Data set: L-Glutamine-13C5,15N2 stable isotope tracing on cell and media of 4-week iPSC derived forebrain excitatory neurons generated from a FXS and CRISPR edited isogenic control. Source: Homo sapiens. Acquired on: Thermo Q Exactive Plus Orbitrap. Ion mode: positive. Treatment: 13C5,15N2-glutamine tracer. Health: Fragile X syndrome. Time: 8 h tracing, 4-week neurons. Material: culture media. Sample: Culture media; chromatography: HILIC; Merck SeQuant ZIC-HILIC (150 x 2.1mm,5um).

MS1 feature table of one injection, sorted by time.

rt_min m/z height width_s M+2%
9.15 302.999 7.6e4 6 -
9.15 171.009 6.5e4 9 -
9.15 262.103 3.7e4 14 -
9.17 267.174 6.0e5 39 -
9.17 284.197 1.8e5 43 -
9.17 321.952 1.6e5 9 -
9.17 339.264 1.3e5 33 -
9.17 388.181 1.3e5 10 -
9.17 283.967 1.1e5 10 -
9.17 262.907 7.3e4 7 -
9.17 143.118 7.0e4 19 -
9.17 305.949 6.5e4 7 -
9.17 316.140 6.3e4 14 -
9.17 119.090 4.8e4 46 -
9.17 240.143 4.6e4 36 -
9.17 284.331 4.2e4 13 -
9.17 182.118 4.0e4 22 -
9.17 172.112 3.8e4 9 -
9.17 709.513 3.7e4 16 -
9.19 277.139 2.5e5 17 -
9.19 120.966 1.1e5 23 -
9.19 444.960 1.1e5 9 -
9.19 314.105 6.2e4 43 -
9.19 94.046 5.6e4 45 -
9.19 179.982 5.5e4 16 -
9.19 131.047 4.7e4 23 -
9.19 380.858 4.6e4 6 -
9.19 429.279 4.4e4 7 -
9.19 191.066 4.2e4 12 -
9.19 446.046 4.2e4 7 -
9.22 299.970 2.1e5 12 -
9.22 231.098 1.7e5 14 -
9.22 401.918 1.6e5 10 -
9.22 400.976 6.6e4 14 -
9.22 192.033 6.4e4 33 -
9.22 150.092 5.3e4 33 -
9.22 212.106 5.2e4 13 -
9.22 161.993 4.8e4 14 -
9.22 137.046 4.5e4 13 -
9.22 483.183 3.8e4 10 -
